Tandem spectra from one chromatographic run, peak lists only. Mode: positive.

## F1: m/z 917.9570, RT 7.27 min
129.1022 100
159.0904 43
617.1796 39
616.1722 36
330.1303 35
120.0813 34
283.1409 34
216.1349 22
136.0723 21
217.1058 21
169.1313 21
240.1335 19
184.1104 18
669.3185 18
425.2505 17
110.0728 17
166.0982 17
241.0768 17
511.2610 17
215.1429 17
318.1793 17
147.1102 16
288.1215 16
219.0796 16
183.1456 16
384.1801 16
200.1019 16
214.1538 16
258.1119 16
644.3348 15
770.4058 15
226.1208 15
233.1631 15
276.1714 15
445.1971 15
214.1189 15

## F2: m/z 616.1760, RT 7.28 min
616.1757 100
557.1621 42
558.1642 14
614.1782 7
559.1684 3
498.1490 3
555.1636 3

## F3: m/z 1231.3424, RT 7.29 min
615.1679 100
616.1713 70
1231.3483 31
571.1780 24
617.1736 24
572.1818 14
129.1016 12
684.8574 12
189.1221 11
120.0811 9
284.1229 9
597.1514 9
613.1745 8
632.0838 7
110.0720 7
240.0939 7
656.5816 6
1229.3398 6
212.0962 6
159.0745 6
152.0546 6
183.1118 6
132.1033 5
203.1023 5
197.1287 5
827.4290 5
603.8361 5
556.1503 5
318.1394 5
660.3539 5
875.1144 5
1229.0583 5
495.2607 5
522.1237 5
498.1518 5
616.2500 5

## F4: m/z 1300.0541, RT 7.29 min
794.4036 100
907.4803 65
204.1342 64
522.1288 62
129.1016 62
631.3371 61
136.0742 60
120.0800 52
1020.5672 49
616.1745 45
1091.6093 45
388.2514 43
908.4876 40
235.0195 40
242.1498 34
617.1761 31
591.2741 31
317.2128 31
592.2717 29
393.0853 29
795.4072 28
308.0869 28
447.1031 27
454.2245 27
1021.5630 27
409.0867 26
649.3380 26
334.0496 26
249.1203 26
315.1265 25
525.2595 25
201.1207 24
284.1960 24
179.0470 23
390.1834 23
133.0627 23

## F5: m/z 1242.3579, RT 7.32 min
616.1693 100
120.0813 55
617.1810 39
129.1021 35
138.0531 34
191.1211 31
226.1167 30
213.1591 30
684.8585 27
137.0776 27
284.1214 26
625.3403 24
730.8940 24
136.0749 23
1141.7196 21
731.1716 21
668.8040 21
245.0957 20
1129.2274 20
632.5537 20
689.1121 20
185.1617 20
531.2607 19
245.0746 19
1033.5184 19
644.0039 19
656.3442 19
226.1565 18
692.3302 18
110.0688 18
296.1883 18
475.9229 18
692.3825 18
298.1792 18
324.6869 18
624.0039 18

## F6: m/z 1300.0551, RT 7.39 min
120.0803 100
136.0758 80
204.1334 75
794.3977 68
1020.5687 65
631.3348 64
907.4779 51
1021.5779 51
308.0930 43
318.0569 40
326.1667 39
522.1317 38
317.2177 38
242.1477 37
1091.6050 36
129.1015 34
795.4110 34
908.4865 33
454.2304 31
235.0186 31
525.2665 31
1092.6144 30
221.1297 30
265.0371 30
427.2292 29
231.0425 28
183.1470 28
656.3442 27
704.3512 27
233.0394 27
393.0927 26
616.1683 24
407.1446 23
539.3577 23
875.4366 23
344.2000 23

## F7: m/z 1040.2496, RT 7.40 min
120.0797 100
136.0758 66
129.1032 50
315.1298 41
204.1326 39
794.4008 32
235.0195 32
244.0916 29
591.2777 29
185.1236 26
326.1680 24
183.1502 23
1020.5801 23
393.0917 21
429.2167 20
308.0885 20
478.1866 19
137.0801 19
908.4857 18
318.0587 18
199.1768 18
183.1124 18
632.3455 17
390.1776 17
391.1870 16
211.1434 16
665.8102 16
221.1230 16
187.1071 15
231.1203 15
285.1535 15
409.0851 15
795.4088 15
518.2914 14
130.0488 14
411.0979 14

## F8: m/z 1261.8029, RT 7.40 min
326.1698 100
129.1013 91
314.1138 86
794.4017 86
907.4801 85
1020.5690 70
120.0801 69
454.2262 69
204.1335 68
1091.6038 64
631.3387 64
741.3214 61
315.1264 59
136.0761 52
1092.6151 49
908.4871 40
795.4033 37
183.1484 36
313.1847 33
171.1113 32
525.2647 32
286.1572 32
286.1259 31
909.4904 28
1093.6108 27
426.2658 27
1021.5649 27
591.2775 27
317.2184 27
704.3564 27
1204.6664 26
389.2509 26
616.1777 25
211.1432 24
517.2930 24
628.2736 24

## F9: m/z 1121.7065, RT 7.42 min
326.1694 100
204.1338 88
136.0751 80
244.0919 77
794.4027 74
314.1166 67
1020.5706 63
315.1286 63
129.1019 62
120.0812 59
183.1479 56
454.2301 54
907.4893 48
631.3394 45
284.1945 42
1091.6053 40
525.2670 40
211.1419 38
217.0636 35
795.4054 34
741.3175 34
1092.6125 33
173.0744 31
185.1264 30
1021.5739 29
526.2650 29
201.0694 27
908.4883 27
313.1867 26
242.1479 25
357.1737 25
428.2112 24
478.1998 24
293.1127 24
242.1830 22
407.1581 22

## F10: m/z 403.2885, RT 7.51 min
403.2906 100
115.9616 11
131.9759 7
325.0838 6
156.9525 6
195.9917 6
284.1653 6
137.0984 6
337.1978 6
139.1193 6
222.8388 6
299.3717 6
167.9773 5
300.1426 5
135.9722 5
159.9777 5
211.9836 5
237.1073 5
273.0970 5
320.8792 5
189.1703 5
207.0692 5
401.4941 5
245.8392 5
185.0186 5
189.9913 5
220.8907 5
323.9666 5
349.9634 5
394.9666 5
289.9432 5
306.9825 5
227.9448 5
247.9286 5
291.0149 5
326.7956 5

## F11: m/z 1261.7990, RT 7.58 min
326.1703 100
794.4027 86
120.0800 75
314.1158 70
907.4854 69
204.1342 66
129.1017 65
315.1249 62
136.0762 60
1091.6139 50
454.2263 49
741.3257 45
317.2155 43
1020.5708 42
631.3400 39
795.3995 39
525.2618 37
183.1480 37
327.1722 34
185.1280 34
399.2024 31
1205.6996 30
234.1257 30
1021.5712 29
278.1168 25
478.1881 25
426.2670 25
1092.6079 25
742.3232 25
284.1997 24
388.2549 24
244.0891 24
398.2804 24
1204.6981 22
539.3557 22
427.1948 22

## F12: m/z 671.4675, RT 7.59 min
186.1234 100
129.1019 40
566.4242 24
136.0765 21
671.4731 15
404.2531 13
152.0569 13
240.2323 13
391.0635 12
435.3225 11
221.1388 11
626.1958 11
299.2006 10
567.4195 10
602.0274 10
616.1746 10
262.1132 10
548.4207 9
206.7803 9
472.5078 9
480.2999 9
549.4168 8
594.1805 8
211.2288 8
489.2059 8
283.1776 8
256.1234 8
332.9581 8
435.8716 8
632.1757 8
648.2480 8
133.0835 8
371.1084 8
668.2903 8
168.1086 8
195.0744 8

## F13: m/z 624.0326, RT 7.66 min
622.0291 100
540.0050 12
477.9873 6
558.0132 4
393.9693 4
475.9919 3

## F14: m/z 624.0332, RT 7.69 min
622.0295 100
540.0054 13
477.9874 5
558.0150 4
475.9917 4

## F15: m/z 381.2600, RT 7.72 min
381.2597 100
171.0626 39
173.0773 24
288.9555 5
180.8595 4
191.0284 4
237.0798 4
231.0010 4
313.1450 4
252.1025 4
247.1249 3
258.9402 3
192.0683 3
217.1898 3
224.1404 3
208.0916 3
356.1934 3
328.9984 3
147.1205 3
305.1463 3
190.0379 3
229.9268 3
337.2118 3
204.0938 3
205.9980 3
335.9536 3
60.9329 3
222.8952 3
362.2514 3
125.9849 3
137.1313 3
219.1716 3
323.2482 3
336.8979 3
65.9993 3
316.1503 3

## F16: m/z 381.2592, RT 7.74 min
381.2603 100
171.0618 40
173.0776 8
330.2903 6
77.9925 6
326.1812 6
109.1001 5
161.1299 5
318.0297 5
158.0101 5
211.9413 5
210.1776 5
140.9988 5
173.1431 5
201.1637 5
311.1478 5
149.9841 5
160.9269 5
183.0500 5
245.9138 5
105.0685 4
336.1648 4
194.9828 4
281.9913 4
153.1335 4
315.2248 4
327.1405 4
95.0873 4
375.9499 4
135.0766 4
362.1453 4
243.9336 4
280.9775 4
371.0663 4
137.0997 4
243.1381 4

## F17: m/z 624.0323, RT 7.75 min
622.0287 100
540.0047 11
477.9887 5
558.0147 3

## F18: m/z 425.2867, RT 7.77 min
425.2857 100
215.0887 84
345.2776 38
331.2121 23
295.1868 20
216.0925 18
196.1761 16
344.2895 16
362.3057 15
120.0938 14
211.0706 14
313.2069 14
217.1055 13
400.9602 13
84.9157 12
197.0867 12
188.0999 12
284.1349 12
48.0049 11
175.1523 11
161.0580 11
113.0023 11
321.1780 11
185.0076 11
154.1204 11
365.0979 10
179.0089 10
227.0511 10
144.9944 10
214.1682 10
257.1104 10
187.0409 9
380.3282 9
121.1023 9
347.2834 9
373.2215 9

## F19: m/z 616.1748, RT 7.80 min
616.1744 100
557.1602 37
558.1609 17
614.1758 14
540.0065 12
555.1633 11
559.1713 9
393.9684 6
187.1008 5
381.2631 5
438.1965 5
111.0395 5
454.8353 5
127.0849 4
406.7565 4
129.0995 4
519.1376 4
213.0846 4
402.6736 4
408.1970 4
437.1895 4
519.8127 4
483.3453 4
522.7263 4
559.7110 4
386.9626 4
498.1392 4
582.8185 4
136.0834 4
179.0461 4
235.8020 4
253.0753 4
269.2115 4
129.9286 4
265.8854 4
409.7044 4

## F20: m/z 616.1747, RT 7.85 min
616.1727 100
557.1622 43
614.1782 17
498.1450 10
555.1713 9
455.2128 9
558.1650 8
213.0933 8
248.1132 7
477.9894 7
559.1689 6
218.0987 6
102.0658 6
356.0507 6
401.2390 6
558.2454 6
145.0639 6
365.2348 6
400.2919 6
413.9763 6
124.0734 6
245.1725 6
305.2469 6
440.8782 6
108.0210 6
183.1468 6
300.1011 6
197.1482 5
286.9935 5
295.1903 5
549.9070 5
603.6946 5
568.3093 5
371.9551 5
392.0901 5
457.2125 5

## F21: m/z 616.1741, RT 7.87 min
616.1763 100
557.1620 80
558.1635 24
614.1761 23
437.1979 15
498.1532 15
133.0842 11
129.0999 11
270.0406 9
455.9850 9
300.8385 9
168.1885 8
246.0729 8
556.1721 8
339.2149 8
559.1705 8
173.0751 7
439.2050 7
544.1376 7
229.9297 7
232.1260 7
472.1493 7
144.0720 7
558.0090 7
370.1953 7
403.7155 7
577.6667 7
528.1212 7
327.0974 7
573.9605 7
136.0579 6
395.0280 6
197.1538 6
217.0345 6
279.0981 6
369.2022 6

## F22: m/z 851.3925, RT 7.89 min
437.1897 100
120.0788 33
592.3252 24
214.1150 23
213.0867 20
438.1978 20
136.0749 19
157.1293 18
186.0879 18
273.1231 18
209.0952 17
359.1670 17
143.0847 16
298.1759 16
579.3430 16
392.1925 16
173.1267 16
407.1776 16
152.0524 16
252.1750 16
233.1647 15
636.3341 15
126.0518 15
433.1825 15
243.1326 15
717.4396 15
185.0915 14
452.2828 14
129.1017 14
210.1324 14
581.7925 14
559.9557 14
537.8867 14
508.7537 13
160.8033 13
216.1000 13

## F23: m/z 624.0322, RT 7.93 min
622.0292 100
540.0043 13
477.9877 5
558.0160 4

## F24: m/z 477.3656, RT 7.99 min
250.1767 100
477.3625 45
251.1802 15
211.0642 11
261.1358 10
183.0043 9
313.1285 9
342.2393 9
367.1901 9
339.2113 8
283.9274 8
170.9530 8
217.0784 8
378.1414 8
408.3538 8
117.9988 8
205.0120 8
148.0720 8
287.9204 8
398.1037 8
191.1275 8
321.2103 8
199.1012 7
210.0460 7
267.1316 7
299.0622 7
345.0942 7
219.0186 7
341.2278 7
475.2773 7
242.9677 7
344.8985 7
414.8869 7
243.2064 7
306.9336 7
364.1985 7

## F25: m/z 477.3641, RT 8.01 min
250.1754 100
477.3676 35
474.9783 26
251.1833 14
184.0783 13
134.0759 11
228.0678 10
148.0550 9
284.1619 9
154.0894 8
349.9782 8
456.1549 8
142.9933 8
263.8959 8
155.0111 8
265.0240 8
325.2522 8
335.2563 8
213.0782 8
274.0767 8
309.2993 8
341.2278 7
133.0605 7
136.0579 7
179.1074 7
235.8723 7
119.0840 7
214.9837 7
318.9947 7
254.1264 7
269.0258 7
289.1663 7
321.1177 7
421.0313 7
452.1391 7
158.0951 7

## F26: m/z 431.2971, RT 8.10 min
431.2937 100
250.9045 11
225.0011 11
381.8961 11
164.0510 10
162.9234 10
167.0305 10
335.1888 9
173.1352 9
231.0402 9
214.9165 9
251.0619 9
353.8113 9
256.9097 9
272.9917 8
324.0415 8
173.9546 8
334.7740 8
369.2000 8
161.0025 8
272.1811 8
140.9280 8
292.9312 8
119.0830 7
133.0627 7
272.9260 7
201.8737 7
205.0176 7
428.3555 7
220.9437 7
342.0250 7
366.8929 7
186.9513 7
276.8313 7
281.1374 7
133.9263 7

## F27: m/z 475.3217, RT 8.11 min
475.3224 100
305.1045 13
161.1337 13
311.0320 13
133.0696 13
154.1239 12
337.2028 12
146.0255 12
318.2140 11
123.9450 11
256.2188 11
250.1775 11
296.2158 11
365.1854 11
152.0531 10
329.1316 10
357.1830 10
247.0560 10
293.2094 10
333.3172 10
415.2027 10
451.1209 10
359.2535 10
232.9263 10
181.0974 9
313.1355 9
366.0291 9
136.9360 9
141.8996 9
169.0945 9
317.1794 9
321.2173 9
176.9246 9
312.0109 9
321.1924 9
378.0369 9

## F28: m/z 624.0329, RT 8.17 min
622.0289 100
540.0054 13
477.9881 5
558.0157 4
393.9682 3
475.9929 3

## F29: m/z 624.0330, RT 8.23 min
622.0289 100
540.0050 12
477.9883 5
558.0146 4
393.9686 4

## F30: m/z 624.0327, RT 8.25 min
622.0290 100
540.0055 11
477.9875 5
558.0150 3
475.9933 3

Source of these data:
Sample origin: Homo sapiens
Acquired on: maXis
Preparation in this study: 2013 protocol into aqueous and organic fractions; UPLC-QTOF MS on a maXis instrument.
Method: aqueous extract, maXis
Material: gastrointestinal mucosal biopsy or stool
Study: Human dataset
Keywords: Human, Gastrointestinal tract
